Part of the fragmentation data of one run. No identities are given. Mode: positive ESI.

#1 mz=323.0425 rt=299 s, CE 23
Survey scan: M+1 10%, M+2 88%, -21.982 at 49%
101.0572 <61>
103.0379 <96>
107.0831 <55>
109.9491 <33>
123.0746 <44>
142.0609 <69>
145.0989 <59>
149.0563 <30>
156.0706 <40>
158.9921 <75>
173.0062 <31>
181.0497 <28>
187.9371 <78>
202.0842 <43>
217.1187 <74>
223.0721 <29>
237.0101 <42>
242.0605 <34>
243.1163 <640>
249.1554 <31>
307.0382 <52>
323.0417 <1000>

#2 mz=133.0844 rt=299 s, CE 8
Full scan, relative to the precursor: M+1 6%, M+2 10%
105.0681 <1000>
107.0434 <31>
107.0831 <247>
113.9698 <355>
114.9530 <254>
118.0729 <67>
121.0623 <157>
131.0827 <543>

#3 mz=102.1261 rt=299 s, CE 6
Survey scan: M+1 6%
102.0903 <274>
102.1259 <1000>
102.4493 <25>

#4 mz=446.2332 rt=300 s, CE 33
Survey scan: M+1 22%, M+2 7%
101.0197 <94>
102.0893 <1000>
103.0530 <56>
109.1019 <54>
112.0736 <83>
112.0942 <79>
113.1052 <122>
123.1134 <147>
128.1051 <271>
128.1380 <109>
145.0455 <129>
168.0892 <53>
177.0610 <95>
197.0399 <50>
199.1086 <92>
222.9541 <87>
230.1259 <60>
245.0552 <63>
253.1519 <72>
292.7926 <67>
327.0844 <68>
446.2347 <86>

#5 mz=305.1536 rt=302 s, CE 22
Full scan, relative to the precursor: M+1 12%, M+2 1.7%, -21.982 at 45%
111.0439 <13>
111.0804 <10>
123.1129 <8>
131.0267 <8>
159.0757 <17>
249.1068 <7>
305.1536 <1000>

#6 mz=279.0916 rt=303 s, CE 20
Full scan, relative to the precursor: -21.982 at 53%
105.0357 <38>
111.0255 <63>
131.0506 <21>
139.0983 <7>
155.0684 <19>
162.0623 <23>
190.0627 <8>
191.0386 <16>
224.1135 <28>
243.1183 <164>
279.0926 <1000>

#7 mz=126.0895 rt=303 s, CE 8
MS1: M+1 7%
100.0598 <12>
109.0617 <11>
126.0890 <1000>

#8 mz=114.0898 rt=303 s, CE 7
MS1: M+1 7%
113.9841 <15>
114.0899 <1000>

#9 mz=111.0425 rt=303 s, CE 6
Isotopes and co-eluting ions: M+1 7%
110.0940 <14>
111.0423 <1000>
111.0775 <38>

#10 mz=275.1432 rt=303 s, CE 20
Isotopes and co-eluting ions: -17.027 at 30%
107.0238 <668>
107.0830 <55>
109.0205 <214>
109.0975 <68>
119.0817 <27>
120.8783 <28>
124.1190 <32>
131.0828 <54>
133.0835 <179>
134.0981 <22>
141.0667 <35>
151.0488 <64>
155.0164 <23>
155.0848 <23>
159.0776 <45>
167.0682 <60>
179.1018 <60>
197.9428 <28>
213.0906 <33>
219.0435 <27>
223.1089 <53>
275.1433 <1000>

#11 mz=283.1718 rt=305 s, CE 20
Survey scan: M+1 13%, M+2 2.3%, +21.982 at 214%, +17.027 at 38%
100.0767 <72>
107.0831 <142>
109.0962 <173>
133.0842 <1000>
145.0276 <31>
164.9171 <80>
167.0843 <134>
169.0753 <197>
173.1252 <195>
175.1427 <146>
177.1091 <243>
180.9702 <89>
185.0098 <124>
185.0355 <94>
225.1104 <67>
227.1017 <429>
236.0995 <79>
267.0686 <49>
269.0988 <147>

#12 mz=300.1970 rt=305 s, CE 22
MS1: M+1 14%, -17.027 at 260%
102.0902 <60>
106.9470 <1000>
107.0821 <49>
107.9498 <42>
112.0738 <98>
125.0551 <35>
131.0670 <56>
133.0839 <447>
137.0622 <35>
147.1153 <30>
150.9725 <103>
159.1139 <35>
181.0816 <45>

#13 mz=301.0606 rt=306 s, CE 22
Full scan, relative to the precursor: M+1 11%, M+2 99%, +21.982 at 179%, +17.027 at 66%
102.0904 <76>
106.9470 <1000>
108.9453 <504>
112.0745 <37>
123.0403 <51>
133.0835 <369>
150.9732 <71>
152.9690 <74>
153.1490 <34>
163.1127 <42>
177.1101 <82>
239.1441 <39>
283.1713 <88>

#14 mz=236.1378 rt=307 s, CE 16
109.1022 <34>
120.0495 <36>
123.0786 <66>
123.1149 <78>
127.1105 <34>
136.0501 <561>
137.0526 <79>
138.0460 <71>
142.1202 <1000>
143.1219 <80>
149.0946 <36>
159.0861 <42>
163.1020 <49>
166.0551 <39>
175.1106 <44>
177.0988 <39>
194.0928 <106>
195.0982 <34>
207.1334 <47>
219.1673 <32>
220.1635 <40>
236.1393 <195>

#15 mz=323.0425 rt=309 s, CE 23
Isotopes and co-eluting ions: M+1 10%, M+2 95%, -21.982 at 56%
108.9437 <61>
118.9563 <30>
119.0476 <28>
158.0096 <14>
180.1378 <14>
190.9732 <22>
191.0703 <43>
192.0701 <42>
199.0882 <45>
221.0894 <35>
229.1650 <26>
243.1166 <392>
244.1183 <44>
265.1371 <18>
270.0774 <51>
304.1828 <21>
323.0414 <1000>

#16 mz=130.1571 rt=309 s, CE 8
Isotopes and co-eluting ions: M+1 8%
112.9676 <9>
128.0460 <22>
130.1567 <1000>

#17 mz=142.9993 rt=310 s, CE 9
100.1085 <218>
102.0905 <162>
115.0519 <42>
117.0685 <143>
119.0858 <36>
124.1165 <186>
124.9400 <34>
126.0285 <83>
126.0884 <1000>
126.9663 <65>
127.0235 <203>
127.0512 <153>
127.0905 <42>
128.0594 <160>
129.0628 <48>

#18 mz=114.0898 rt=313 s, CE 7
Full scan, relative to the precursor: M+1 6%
113.0564 <25>
114.0897 <1000>
114.1256 <8>
114.3264 <11>
114.4951 <10>

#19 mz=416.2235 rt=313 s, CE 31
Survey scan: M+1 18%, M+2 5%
102.0902 <283>
103.0925 <31>
115.0362 <205>
123.1153 <387>
124.1167 <118>
145.0468 <162>
159.0629 <544>
160.0660 <94>
176.0892 <84>
202.1028 <213>
216.1202 <1000>
217.1217 <160>
228.1199 <45>

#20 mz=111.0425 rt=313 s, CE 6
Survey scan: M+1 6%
110.0624 <12>
111.0216 <31>
111.0420 <1000>
111.0785 <155>

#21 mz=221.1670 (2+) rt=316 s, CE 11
101.0190 <40>
102.0901 <1000>
119.0817 <40>
123.1146 <695>
124.1184 <87>
128.1053 <74>
140.1426 <49>
149.0200 <90>
156.1333 <43>
164.0818 <42>
173.0602 <41>
176.0990 <50>
184.1631 <71>
185.0548 <42>
221.1673 <783>
223.0931 <40>
223.1275 <111>
258.1658 <688>
259.1704 <117>
302.1919 <88>
303.1889 <39>
380.2730 <122>

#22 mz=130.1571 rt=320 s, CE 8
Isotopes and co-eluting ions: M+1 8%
103.0532 <29>
105.0672 <31>
112.9679 <25>
128.0594 <42>
130.1572 <1000>

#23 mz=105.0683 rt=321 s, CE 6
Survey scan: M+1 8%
103.0524 <75>
103.1308 <6>
105.0682 <1000>

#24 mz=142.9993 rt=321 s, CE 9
105.0705 <158>
112.9306 <490>
117.0721 <151>
126.0887 <478>
127.0470 <249>
128.0464 <1000>
142.9965 <77>

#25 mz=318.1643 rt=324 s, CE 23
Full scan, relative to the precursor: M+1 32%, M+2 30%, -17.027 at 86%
102.0902 <97>
103.0925 <49>
106.9475 <36>
107.0242 <1000>
115.0367 <78>
116.1037 <54>
123.1135 <34>
133.0841 <275>
151.0492 <168>
159.0624 <108>
160.0666 <56>
176.0878 <34>
177.0928 <56>
216.1182 <82>
217.1242 <109>
301.1358 <48>

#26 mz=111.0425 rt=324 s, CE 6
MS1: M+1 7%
111.0427 <1000>
111.0771 <61>
111.1134 <17>
111.3779 <13>

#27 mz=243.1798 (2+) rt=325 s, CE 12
102.0901 <1000>
103.0927 <57>
123.1151 <323>
128.1050 <60>
184.1669 <33>
243.1795 <387>
302.1918 <338>
303.1950 <50>
424.3000 <37>

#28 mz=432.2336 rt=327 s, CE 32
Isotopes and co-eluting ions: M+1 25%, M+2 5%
103.0354 <42>
105.0681 <1000>
106.0701 <93>
111.0418 <67>
119.0819 <94>
121.0632 <575>
129.0529 <54>
157.0438 <50>
227.0589 <47>
395.2593 <30>

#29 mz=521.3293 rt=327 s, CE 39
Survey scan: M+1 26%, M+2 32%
102.0899 <1000>
103.0925 <51>
123.1145 <101>
128.1054 <81>
184.1660 <56>
302.1923 <73>
485.3509 <146>

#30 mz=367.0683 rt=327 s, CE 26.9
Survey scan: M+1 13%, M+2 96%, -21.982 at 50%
107.0831 <48>
108.9441 <154>
113.0564 <29>
117.0685 <36>
121.0623 <30>
123.0093 <63>
125.0934 <54>
139.0675 <33>
152.9709 <93>
194.0832 <35>
194.8554 <29>
199.0890 <55>
210.0405 <46>
238.1015 <47>
281.1479 <33>
287.1429 <758>
288.1475 <158>
320.1435 <40>
323.0370 <58>
330.1479 <45>
365.1483 <41>
367.0679 <1000>

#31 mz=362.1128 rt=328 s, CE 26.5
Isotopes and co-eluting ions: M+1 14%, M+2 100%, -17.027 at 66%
106.9472 <1000>
108.9459 <185>
133.0843 <78>
150.9720 <104>

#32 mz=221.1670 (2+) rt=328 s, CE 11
102.0901 <691>
115.0504 <97>
121.0984 <140>
123.1141 <1000>
125.0141 <102>
140.1387 <118>
142.5934 <131>
152.0222 <108>
156.0896 <350>
163.0299 <253>
171.1239 <185>
171.6239 <92>
189.0455 <161>
202.1024 <177>
221.1671 <851>
223.0829 <207>
223.1320 <122>
258.1655 <298>
259.1664 <120>
301.2057 <119>
302.1885 <108>
380.2727 <130>

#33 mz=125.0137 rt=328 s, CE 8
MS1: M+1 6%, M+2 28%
100.9953 <14>
125.0134 <1000>

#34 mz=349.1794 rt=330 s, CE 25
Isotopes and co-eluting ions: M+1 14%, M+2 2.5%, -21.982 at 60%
108.9443 <7>
119.0817 <7>
121.0309 <11>
175.1105 <11>
189.1180 <15>
193.0467 <18>
349.1788 <1000>

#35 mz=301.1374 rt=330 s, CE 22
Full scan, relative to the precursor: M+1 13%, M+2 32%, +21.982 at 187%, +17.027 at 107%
102.0900 <1000>
107.0237 <462>
109.0207 <93>
111.1172 <98>
112.0699 <60>
123.1148 <315>
129.0063 <147>
133.0837 <214>
137.0705 <78>
151.0500 <79>
159.1145 <69>
160.0957 <66>
168.1318 <180>
171.0638 <73>
185.9607 <81>
186.1391 <51>
187.0452 <70>
204.0981 <77>
221.1104 <126>
231.1331 <67>
282.2351 <55>
283.2000 <136>

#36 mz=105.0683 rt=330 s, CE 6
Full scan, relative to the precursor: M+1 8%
103.0524 <43>
105.0681 <1000>

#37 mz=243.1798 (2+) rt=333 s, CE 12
102.0901 <1000>
103.0923 <48>
123.1144 <324>
128.1054 <49>
243.1792 <371>
302.1919 <298>
424.2979 <45>

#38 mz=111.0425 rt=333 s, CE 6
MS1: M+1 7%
110.0586 <10>
111.0419 <1000>
111.0787 <85>

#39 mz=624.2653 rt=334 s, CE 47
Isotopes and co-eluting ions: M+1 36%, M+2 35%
102.0897 <41>
125.0133 <823>
126.0871 <30>
128.0604 <37>
149.0133 <61>
152.0229 <152>
163.0264 <135>
178.8963 <35>
179.0593 <726>
207.0538 <605>
220.0852 <764>
238.0959 <1000>

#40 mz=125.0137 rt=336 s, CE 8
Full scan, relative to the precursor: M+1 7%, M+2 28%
100.9958 <43>
125.0135 <1000>

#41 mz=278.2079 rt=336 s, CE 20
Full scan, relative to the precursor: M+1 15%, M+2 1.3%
107.0470 <72>
121.0632 <1000>
131.0465 <61>
135.0794 <50>
147.0761 <411>
148.0315 <48>
149.0931 <84>
155.1378 <53>
173.0934 <186>
174.0947 <102>
178.1188 <62>
186.0747 <32>
189.1091 <42>
193.1190 <92>
215.1390 <396>
218.9301 <64>
222.0541 <68>
223.1032 <77>
235.1692 <77>
239.0754 <52>
260.1996 <96>
262.2088 <81>

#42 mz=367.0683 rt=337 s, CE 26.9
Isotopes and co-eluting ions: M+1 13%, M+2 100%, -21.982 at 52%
106.9459 <159>
108.9449 <814>
109.9454 <82>
111.0401 <154>
121.0634 <69>
123.0785 <48>
128.0616 <67>
130.0598 <59>
137.0909 <45>
149.0935 <86>
152.9688 <89>
161.0933 <88>
169.0807 <41>
171.0602 <43>
181.0940 <68>
187.1263 <40>
225.1577 <40>
243.1141 <98>
287.1410 <792>
323.1283 <60>
365.2014 <44>
367.0681 <1000>

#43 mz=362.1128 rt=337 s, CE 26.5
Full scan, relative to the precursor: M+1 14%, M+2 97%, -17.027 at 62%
102.0902 <392>
106.9473 <1000>
108.9443 <135>
125.0924 <48>
133.0840 <71>
136.1176 <49>
145.0943 <44>
150.9740 <91>
159.0616 <278>
177.0840 <44>
198.1164 <43>
255.1113 <82>
257.0952 <34>

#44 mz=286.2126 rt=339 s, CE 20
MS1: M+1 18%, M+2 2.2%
109.0863 <32>
121.0604 <40>
123.1139 <36>
145.0620 <58>
159.0820 <63>
173.0944 <220>
174.0961 <42>
175.1087 <210>
176.1124 <53>
201.1228 <33>
216.1339 <204>
218.1510 <1000>
219.1547 <105>
286.2120 <932>

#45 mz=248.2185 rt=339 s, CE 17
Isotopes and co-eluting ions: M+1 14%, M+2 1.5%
106.0848 <1000>
107.0874 <45>
189.1003 <83>

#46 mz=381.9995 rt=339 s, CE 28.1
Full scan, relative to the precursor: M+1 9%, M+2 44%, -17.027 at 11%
106.9470 <1000>
107.9509 <77>
108.9455 <783>
150.9713 <94>
152.9683 <92>
196.9946 <39>

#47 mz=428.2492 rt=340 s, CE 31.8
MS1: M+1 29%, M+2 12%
100.0749 <120>
101.1049 <394>
111.0899 <513>
113.1053 <679>
114.0902 <89>
114.1134 <137>
134.0941 <121>
135.0791 <154>
137.0563 <147>
137.1045 <100>
138.1090 <132>
155.1151 <589>
157.1310 <160>
179.0652 <127>
224.1240 <133>
260.1644 <95>
264.1431 <195>
279.1663 <1000>
280.1686 <178>
304.1967 <136>
410.2348 <75>
428.2451 <354>

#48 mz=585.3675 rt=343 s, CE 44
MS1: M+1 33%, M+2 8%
102.0898 <1000>
123.1140 <317>
128.1051 <52>
162.0731 <63>
166.1582 <39>
184.1665 <34>
202.1044 <272>
284.1807 <50>
324.2122 <60>
385.2644 <35>

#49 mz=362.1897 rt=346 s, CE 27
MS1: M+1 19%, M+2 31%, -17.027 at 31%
107.0237 <1000>
108.0227 <68>
109.0205 <140>
115.0724 <55>
124.1161 <52>
129.0817 <39>
133.0837 <213>
148.1181 <34>
151.0494 <336>
169.0945 <34>
195.0742 <37>
207.0948 <56>
260.1428 <54>
344.2258 <30>

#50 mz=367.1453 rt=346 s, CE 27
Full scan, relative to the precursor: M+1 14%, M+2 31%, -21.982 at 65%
105.0680 <13>
106.9497 <22>
107.0481 <7>
143.0589 <9>
153.0488 <11>
196.0824 <10>
239.1756 <12>
243.1174 <26>
253.1516 <8>
274.1092 <10>
279.0955 <29>
287.1362 <10>
331.1688 <240>
332.1681 <31>
348.1695 <21>
367.1449 <1000>

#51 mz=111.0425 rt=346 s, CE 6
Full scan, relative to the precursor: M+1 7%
111.0143 <9>
111.0421 <1000>
111.0796 <77>

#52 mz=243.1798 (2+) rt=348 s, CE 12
101.0224 <50>
102.0899 <1000>
103.0929 <94>
111.0254 <93>
123.1140 <564>
124.1179 <67>
127.0220 <44>
128.1053 <46>
145.0489 <137>
162.0722 <60>
164.6058 <190>
173.1212 <85>
187.1163 <44>
193.1362 <141>
193.6360 <166>
202.1026 <363>
215.6503 <68>
224.1975 <39>
243.1777 <633>
302.1905 <216>
345.2336 <155>
424.2932 <41>

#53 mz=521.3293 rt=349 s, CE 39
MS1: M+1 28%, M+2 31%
102.0899 <1000>
123.1142 <67>
128.1050 <105>
162.0718 <35>
166.1551 <44>
184.1662 <334>
302.1902 <104>
385.2635 <47>
485.3520 <262>
486.3559 <51>

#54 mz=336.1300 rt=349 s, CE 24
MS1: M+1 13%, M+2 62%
107.0240 <1000>
109.0207 <123>
112.0746 <46>
115.0393 <78>
117.0418 <101>
120.0565 <184>
121.0588 <161>
121.1004 <49>
122.0520 <394>
123.1154 <201>
124.1096 <101>
124.1197 <110>
133.0990 <174>
136.0495 <196>
138.0441 <57>
148.0674 <54>
150.9695 <73>
151.0495 <335>
151.1090 <47>
195.0725 <77>
232.1902 <44>
279.1369 <44>

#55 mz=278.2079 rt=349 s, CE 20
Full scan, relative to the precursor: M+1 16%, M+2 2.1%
105.0673 <266>
107.0469 <418>
114.9699 <341>
121.0632 <1000>
122.0644 <266>
126.0988 <250>
133.0271 <265>
134.0702 <541>
135.0427 <368>
136.0451 <455>
139.0712 <477>
145.0153 <296>
145.0613 <295>
146.0700 <460>
147.0769 <814>
173.0919 <326>
214.0366 <412>
215.1400 <587>
219.1363 <315>
260.1954 <759>
265.0804 <276>
278.2064 <378>

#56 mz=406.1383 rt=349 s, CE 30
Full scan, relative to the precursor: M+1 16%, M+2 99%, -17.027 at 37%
105.0682 <1000>
106.0722 <100>
106.9475 <606>
108.9452 <77>
111.0425 <76>
121.0632 <683>
122.0656 <96>
129.0531 <45>
133.0844 <32>
150.9733 <54>

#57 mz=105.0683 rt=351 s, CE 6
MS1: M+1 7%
103.0536 <63>
105.0681 <1000>

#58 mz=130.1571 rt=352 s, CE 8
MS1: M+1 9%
103.0530 <9>
112.9674 <7>
130.1567 <1000>

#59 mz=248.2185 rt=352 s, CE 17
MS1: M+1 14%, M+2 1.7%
106.0845 <1000>

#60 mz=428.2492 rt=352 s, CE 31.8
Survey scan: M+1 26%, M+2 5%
101.1044 <46>
102.0898 <63>
106.9471 <195>
108.9453 <1000>
109.9461 <41>
111.0898 <55>
112.0963 <46>
113.1056 <146>
114.0893 <38>
114.1127 <91>
137.0557 <31>
152.9692 <42>
155.1159 <166>
279.1660 <211>
304.1951 <42>
428.2470 <79>

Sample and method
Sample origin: Homo sapiens
Acquired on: Agilent 6550 QTOF
Run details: material: follicular fluid; method: RPLC positive mode; sample source: Follicular fluid; fertility status: Control
Dataset: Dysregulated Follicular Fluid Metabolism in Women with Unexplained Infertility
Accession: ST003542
